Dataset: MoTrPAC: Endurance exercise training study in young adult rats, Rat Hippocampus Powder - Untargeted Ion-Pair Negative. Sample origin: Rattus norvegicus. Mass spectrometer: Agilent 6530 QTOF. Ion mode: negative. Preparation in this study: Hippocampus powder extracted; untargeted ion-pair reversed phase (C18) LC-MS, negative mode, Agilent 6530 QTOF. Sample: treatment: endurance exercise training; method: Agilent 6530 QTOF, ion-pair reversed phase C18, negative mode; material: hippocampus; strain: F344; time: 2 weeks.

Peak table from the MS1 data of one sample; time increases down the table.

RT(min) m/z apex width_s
15.30 721.327 4.8e3 11
15.30 227.202 4.8e3 6
15.30 143.992 3.3e3 15
15.30 1032.588 3.2e3 6
15.30 605.479 2.6e3 5
15.30 1075.692 2.5e3 6
15.30 1019.650 2.4e3 6
15.30 1023.644 2.2e3 7
15.30 809.281 2.2e3 11
15.30 950.386 2.1e3 7
15.30 720.402 1.5e3 10
15.30 1117.568 1.3e3 7
15.30 1108.621 1.2e3 5
15.30 494.330 1.2e3 9
15.30 804.538 1.2e3 4
15.30 1041.632 1.1e3 10
15.32 718.353 4.2e3 10
15.32 1134.656 3.5e3 7
15.32 1131.679 2.5e3 6
15.32 806.304 2.3e3 9
15.32 309.205 1.9e3 6
15.32 351.221 1.7e3 8
15.32 970.136 1.6e3 5
15.32 806.501 1.5e3 8
15.32 807.505 1.5e3 8
15.32 682.389 1.2e3 8
15.32 888.302 1.2e3 7
15.32 391.208 1.1e3 5
15.34 724.302 4.0e3 8
15.34 540.334 3.8e3 6
15.34 528.474 2.0e3 21
15.34 803.329 2.0e3 11
15.34 820.518 1.8e3 9
15.34 894.256 1.3e3 7
15.35 1152.162 4.3e3 12
15.35 461.292 3.8e3 12
15.35 1045.665 2.9e3 7
15.35 506.291 1.7e3 4
15.35 321.210 1.7e3 5
15.35 1067.649 1.6e3 8
15.35 485.280 1.5e3 5
15.35 624.318 1.5e3 6
15.35 569.340 1.5e3 7
15.35 800.355 1.3e3 6
15.35 487.343 1.3e3 6
15.35 1152.625 1.2e3 8
15.35 823.618 1.2e3 7
15.35 1053.335 1.2e3 14
15.35 566.369 1.1e3 4
15.35 891.281 1.1e3 7
15.35 1023.484 1.1e3 10
15.35 810.282 1.0e3 8
15.37 281.250 4.5e3 10
15.37 572.318 3.8e3 10
15.37 484.365 2.5e3 6
15.37 827.248 1.2e3 10
15.37 562.314 1.1e3 12
15.39 973.626 4.4e3 7
15.39 699.385 1.9e3 6
15.39 713.398 1.4e3 9
15.39 1143.581 1.4e3 12
15.40 560.299 3.7e3 6
15.40 648.250 3.4e3 8
15.40 818.203 2.4e3 7
15.40 733.226 2.3e3 8
15.40 1058.601 2.1e3 7
15.40 421.237 1.9e3 5
15.40 570.334 1.6e3 9
15.40 1076.697 1.5e3 12
15.40 742.269 1.2e3 12
15.40 683.387 1.1e3 13
15.40 666.393 1.1e3 10
15.42 389.309 3.4e3 38
15.42 999.642 2.5e3 6
15.42 630.377 2.4e3 9
15.42 747.340 2.0e3 8
15.42 506.324 1.8e3 9
15.42 395.248 1.6e3 6
15.42 1084.620 1.6e3 5
15.42 696.390 1.5e3 6
15.42 566.354 1.3e3 7
15.42 903.178 1.3e3 7
15.42 748.551 1.2e3 12
15.42 680.410 1.1e3 5
15.44 1104.683 4.7e3 7
15.44 1189.665 2.8e3 7
15.44 750.319 2.0e3 10
15.44 552.333 1.8e3 6
15.44 435.251 1.4e3 9
15.44 846.525 1.0e3 8
15.44 988.160 1.0e3 8
15.45 1178.179 3.5e3 10
15.45 494.214 3.5e3 5
15.45 633.352 3.0e3 10
15.45 511.305 2.8e3 6
15.45 822.438 2.2e3 6
15.45 729.386 2.2e3 8
15.45 335.221 1.7e3 8
15.45 744.366 1.6e3 8
15.47 822.567 4.1e3 6
